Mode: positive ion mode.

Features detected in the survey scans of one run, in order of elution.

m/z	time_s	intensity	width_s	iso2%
654.242	979	6.5e1	3	-
648.296	979	5.8e1	4	-
651.642	979	5.4e1	5	-
626.639	979	4.8e1	4	-
622.261	980	1.5e2	5	-
671.251	980	1.5e2	4	-
638.252	980	1.1e2	6	-
608.839	980	8.8e1	4	-
354.283	980	5.8e1	6	-
456.437	980	5.6e1	7	-
434.359	980	4.8e1	4	-
775.176	980	4.6e1	4	-
595.572	980	1.1e2	30	-
603.544	980	1.1e2	4	-
377.292	980	7.9e1	9	-
463.378	980	7.8e1	5	-
965.676	980	6.6e1	4	-
396.326	981	1.4e2	62	-
661.617	981	5.9e1	8	-
920.656	981	1.4e2	9	-
567.548	981	1.4e2	5	-
624.607	981	1.1e2	9	-
450.394	981	8.9e1	6	-
502.407	981	8.0e1	4	-
645.590	981	7.1e1	5	-
273.162	981	6.8e1	5	-
540.426	981	5.9e1	4	-
460.369	981	5.1e1	5	-
596.587	982	1.4e2	9	-
656.562	982	1.3e2	10	-
926.574	982	1.3e2	3	-
531.421	982	1.1e2	4	-
642.556	982	1.1e2	6	-
503.411	982	9.8e1	4	-
437.368	982	9.2e1	12	-
666.659	982	6.1e1	4	-
513.500	982	6.0e1	13	-
890.653	982	5.7e1	7	-
651.628	982	5.6e1	4	-
934.675	982	5.0e1	3	-
419.333	982	5.0e1	7	-
409.347	982	4.6e1	11	-
535.480	982	1.3e2	6	-
479.418	982	1.0e2	8	-
391.282	982	9.3e1	15	-
925.609	982	9.2e1	7	-
583.579	982	7.7e1	29	-
527.522	982	6.3e1	16	-
429.303	982	6.1e1	12	-
586.422	982	5.6e1	4	-
444.331	982	4.8e1	4	-
553.525	983	1.3e2	6	-
452.399	983	1.2e2	17	-
672.617	983	7.9e1	16	-
921.666	983	7.4e1	2	-
486.386	983	6.2e1	11	-
672.495	983	5.2e1	5	-
402.281	983	5.2e1	10	-
704.674	983	5.1e1	6	-
497.468	983	8.9e1	14	-
633.583	983	8.4e1	6	-
585.484	983	8.0e1	6	-
439.380	983	7.3e1	9	-
631.577	983	7.2e1	6	-
399.300	983	6.7e1	3	-
556.560	983	6.4e1	6	-
703.535	983	6.3e1	6	-
846.615	983	6.1e1	4	-
686.640	983	5.8e1	4	-
660.463	983	5.0e1	4	-
551.509	984	1.6e2	14	-
532.465	984	1.5e2	20	-
837.560	984	1.3e2	8	35
881.583	984	1.2e2	8	-
586.509	984	1.2e2	4	-
491.404	984	1.1e2	5	-
423.349	984	1.0e2	8	-
545.450	984	9.5e1	5	-
674.629	984	9.4e1	11	-
698.598	984	9.3e1	4	-
511.480	984	9.2e1	9	-
459.337	984	8.3e1	15	-
500.397	984	5.7e1	8	-
729.603	984	5.5e1	4	-
853.539	984	5.3e1	7	-
381.313	984	4.9e1	4	-
616.556	984	1.5e2	36	-
565.521	984	1.5e2	4	-
424.362	984	1.1e2	6	-
461.367	984	9.0e1	27	-
614.553	984	8.2e1	4	-
453.401	984	6.7e1	4	-
355.288	984	5.4e1	22	-
401.278	985	1.5e2	37	-
573.458	985	1.5e2	5	-
357.255	985	1.3e2	17	-
466.414	985	1.2e2	9	-
465.393	985	1.2e2	29	-
509.463	985	1.2e2	16	-
662.628	985	1.2e2	3	-
485.374	985	1.2e2	31	-
571.457	985	1.1e2	7	-
504.430	985	1.0e2	6	-
676.641	985	9.6e1	16	-
519.454	985	9.5e1	6	-
336.299	985	8.1e1	6	-
703.522	985	7.2e1	7	-
367.303	985	7.2e1	7	-
514.416	985	7.1e1	10	-
541.540	985	7.0e1	7	-
474.383	985	7.0e1	13	-
433.337	985	6.8e1	9	-
421.336	985	6.0e1	4	-
570.577	985	5.7e1	7	-
624.617	985	9.8e1	11	-
638.642	985	7.2e1	3	-
422.362	985	7.2e1	4	-
621.579	986	1.1e2	6	-
476.405	986	8.8e1	14	-
501.398	986	8.5e1	4	-
802.600	986	7.1e1	6	-
448.372	986	6.9e1	11	-
666.658	986	6.4e1	5	-
747.564	986	6.0e1	5	-
639.511	986	5.8e1	4	-
846.630	986	5.7e1	11	-
593.555	986	1.6e2	7	-
540.525	986	1.6e2	17	-
648.607	986	1.3e2	8	-
523.483	986	1.3e2	19	-
521.466	986	1.1e2	33	-
449.367	986	9.8e1	8	-
617.567	986	7.3e1	6	-
809.518	986	7.1e1	9	-
471.350	986	5.7e1	4	-
371.272	986	5.6e1	14	-
731.452	986	4.9e1	3	-
611.622	986	4.6e1	6	-
622.601	987	1.5e2	7	-
598.511	987	1.2e2	14	-
644.579	987	1.1e2	5	-
584.478	987	1.1e2	10	-
612.520	987	1.1e2	3	-
490.413	987	9.5e1	4	-
765.495	987	6.6e1	5	-
834.608	987	6.4e1	13	-
368.303	987	5.1e1	5	-
407.327	987	4.8e1	10	-
549.491	987	1.5e2	12	-
793.540	987	1.5e2	9	-
561.489	987	1.0e2	5	-
654.565	987	8.7e1	8	-
790.573	987	8.6e1	12	-
443.325	987	8.2e1	6	-
473.350	987	8.0e1	6	-
435.356	987	7.9e1	36	-
658.605	987	7.7e1	5	-
661.602	987	7.0e1	5	-
658.493	988	1.5e2	67	-
605.548	988	1.4e2	3	-
525.492	988	1.2e2	5	-
610.610	988	1.1e2	4	-
464.407	988	9.3e1	7	-
790.587	988	9.2e1	9	-
686.621	988	6.3e1	8	-
457.339	988	5.0e1	6	-
839.565	988	4.8e1	7	-
569.568	988	9.3e1	6	-
649.597	988	8.2e1	11	-
750.517	988	8.1e1	8	-
425.364	988	7.7e1	4	-
554.426	988	5.8e1	12	-
363.280	988	5.0e1	13	-
433.345	988	4.7e1	5	-
600.523	989	1.2e2	6	-
633.590	989	8.4e1	4	-
652.642	989	6.8e1	3	-
696.606	989	6.2e1	7	-
677.633	989	5.8e1	3	-
454.430	989	5.1e1	5	-
754.648	989	4.7e1	6	-
607.574	989	1.3e2	13	-
547.477	989	1.2e2	5	-
504.437	989	1.1e2	5	-
366.310	989	9.2e1	30	-
467.411	989	8.9e1	8	-
490.422	989	8.9e1	7	-
668.586	989	8.8e1	3	-
461.364	989	8.4e1	12	-
555.548	989	8.2e1	7	-
515.413	989	7.8e1	5	-
802.590	989	7.6e1	3	-
721.468	989	6.8e1	5	-
727.582	989	5.6e1	12	-
582.562	990	1.7e2	4	-
572.428	990	1.5e2	6	-
615.497	990	1.4e2	4	-
749.518	990	1.4e2	7	-
648.617	990	1.3e2	15	-
575.508	990	1.2e2	11	-
509.468	990	1.0e2	6	-
517.412	990	1.0e2	8	-
758.571	990	1.0e2	6	-
501.391	990	8.0e1	7	-
655.546	990	8.0e1	5	-
365.282	990	4.8e1	4	-
556.429	990	1.4e2	7	-
498.489	990	1.1e2	3	-
513.401	990	9.0e1	23	-
569.560	990	7.3e1	3	-
448.306	990	7.1e1	3	-
540.422	990	6.1e1	8	-
716.530	990	5.8e1	9	-
728.552	990	5.7e1	7	-
565.521	991	1.5e2	6	-
661.470	991	1.4e2	9	-
558.484	991	1.2e2	4	-
609.581	991	1.0e2	7	-
545.448	991	9.8e1	7	-
394.334	991	7.4e1	26	-
421.341	991	6.5e1	17	-
707.476	991	6.2e1	17	-
926.243	991	4.9e1	9	-
102.092	991	4.8e1	4	-
596.589	991	1.4e2	6	-
537.502	991	1.3e2	5	-
664.641	991	1.0e2	20	-
543.430	991	9.4e1	9	-
616.445	991	9.0e1	16	-
617.553	991	8.8e1	11	-
411.346	991	7.6e1	5	-
377.290	991	7.4e1	5	-
651.628	991	7.2e1	6	-
399.315	991	7.0e1	6	-
470.447	991	6.7e1	5	-
706.484	991	6.4e1	6	-
706.673	991	6.1e1	11	-
688.488	991	5.7e1	4	-
433.329	991	4.8e1	5	-
579.539	992	1.6e2	16	-
628.539	992	1.4e2	10	-
670.551	992	1.4e2	2	-
735.430	992	9.4e1	4	-
698.588	992	8.7e1	5	-
641.534	992	8.6e1	5	-
666.648	992	6.6e1	7	-
381.307	992	6.4e1	14	-
336.294	992	5.4e1	5	-
791.574	992	5.2e1	3	-
471.345	992	5.0e1	5	-
593.548	992	1.5e2	6	-
643.545	992	8.6e1	4	-
925.235	992	5.1e1	9	-
736.421	992	4.9e1	5	-
445.314	993	1.4e2	33	-
379.296	993	1.3e2	29	-
549.502	993	1.0e2	4	-
635.603	993	8.6e1	17	-
425.368	993	7.1e1	7	-
715.550	993	6.9e1	6	-
514.416	993	6.3e1	5	-
695.558	993	5.9e1	11	-
291.246	993	5.6e1	10	-
392.294	993	5.0e1	10	-
619.431	993	4.6e1	5	-
581.559	993	1.2e2	13	-
571.448	993	1.2e2	8	-
705.501	993	9.6e1	3	-
380.314	993	9.3e1	25	-
505.433	993	9.2e1	4	-
367.299	993	7.8e1	13	-
453.327	993	7.4e1	6	-
726.605	993	6.8e1	8	-
542.541	993	5.0e1	5	-
389.277	993	4.7e1	9	-
507.446	994	1.2e2	20	-
684.576	994	1.1e2	3	-
493.433	994	1.0e2	7	-
415.293	994	9.1e1	28	-
678.660	994	8.7e1	13	-
527.411	994	8.6e1	3	-
516.427	994	8.5e1	3	-
555.431	994	7.9e1	12	-
697.578	994	7.1e1	5	-
533.359	994	6.0e1	5	-
470.454	994	5.8e1	2	-
474.376	994	5.6e1	4	-
466.409	994	1.3e2	5	-
379.293	994	1.2e2	6	-
591.543	994	1.1e2	4	-
467.397	994	1.1e2	4	-
674.622	994	9.5e1	13	-
668.179	994	8.7e1	4	-
597.495	994	6.8e1	4	-
583.585	994	6.5e1	9	-
653.641	994	5.5e1	12	-
670.184	994	5.5e1	2	-
426.390	994	5.3e1	7	-
627.186	994	4.7e1	6	-
760.546	994	4.6e1	5	-
636.607	995	1.3e2	12	-
559.465	995	1.2e2	8	-
598.502	995	1.1e2	13	-
667.178	995	1.1e2	4	-
502.403	995	9.0e1	7	-
499.390	995	8.0e1	13	-
515.405	995	7.3e1	6	-
669.178	995	7.1e1	3	-
704.676	995	6.5e1	5	-
408.349	995	6.4e1	16	-
617.453	995	1.4e2	4	-
487.369	995	1.2e2	6	-
511.483	995	9.3e1	8	-
659.496	995	9.3e1	4	-
582.468	995	9.1e1	12	-
790.567	995	6.0e1	8	-
660.478	995	5.9e1	3	-
704.523	995	5.4e1	2	-
618.434	995	5.3e1	6	-
539.487	996	1.4e2	5	-
517.421	996	1.0e2	5	-
476.406	996	7.5e1	6	-
663.460	996	6.8e1	8	-
483.457	996	6.0e1	6	-
403.291	996	5.3e1	17	-
563.497	996	1.3e2	3	-
463.385	996	1.1e2	21	-
626.180	996	1.0e2	3	-
451.379	996	9.9e1	17	-
464.399	996	9.6e1	8	-
667.539	996	6.6e1	8	-
630.456	996	5.9e1	5	-
646.594	997	1.5e2	16	-
438.374	997	1.4e2	31	-
445.306	997	1.3e2	9	-
644.582	997	1.2e2	7	-
509.462	997	1.2e2	18	-
450.389	997	1.0e2	43	-
488.390	997	8.0e1	14	-
368.304	997	5.3e1	7	-
772.598	997	5.3e1	4	-
530.420	998	1.4e2	4	-
619.562	998	1.2e2	4	-
654.574	998	9.1e1	6	-
453.396	998	8.1e1	4	-
397.327	998	7.8e1	6	-
692.662	998	7.7e1	7	-
541.424	998	6.6e1	8	-
672.503	998	6.1e1	3	-
607.275	998	5.5e1	4	-
747.542	998	5.2e1	6	-
711.574	998	4.8e1	5	-
532.469	998	1.3e2	6	-
660.611	998	1.3e2	29	-
481.429	998	1.3e2	26	-
603.517	998	1.2e2	4	-
595.570	998	1.2e2	9	-
544.454	998	1.0e2	3	-
672.607	998	9.2e1	7	-
503.415	998	7.8e1	3	-
640.548	999	1.1e2	5	-
495.444	999	1.1e2	29	-
475.386	999	1.0e2	10	-
425.362	999	8.1e1	10	-
686.622	999	7.5e1	8	-
597.478	999	6.8e1	3	-
420.356	999	5.8e1	4	-
291.250	999	5.6e1	4	-
531.423	999	1.3e2	11	-
518.443	999	1.0e2	3	-
501.387	999	8.2e1	6	-
516.438	999	7.1e1	4	-
421.339	999	6.3e1	9	-
575.406	999	6.2e1	3	-
638.534	999	5.8e1	3	-
471.358	999	5.4e1	13	-
426.382	999	4.8e1	6	-
457.332	999	4.6e1	3	-
628.546	1000	1.4e2	4	-
563.513	1000	1.0e2	5	-
649.605	1000	9.1e1	4	-
261.143	1000	7.9e1	6	-
102.091	1000	6.3e1	5	-
533.349	1000	6.3e1	16	-
749.515	1000	6.3e1	6	-
377.290	1000	6.1e1	7	-
716.662	1000	5.1e1	4	-
567.429	1000	4.6e1	5	-
352.298	1000	4.6e1	7	-
167.033	1000	1.6e2	5	-
637.608	1000	9.8e1	5	-
423.347	1000	9.7e1	4	-
415.283	1000	9.7e1	3	-
437.369	1000	9.6e1	12	-
678.656	1000	8.1e1	5	-
663.445	1000	8.0e1	6	-
555.548	1000	6.9e1	7	-
644.467	1000	5.9e1	7	-
707.471	1000	5.8e1	7	-
793.551	1000	5.7e1	6	-
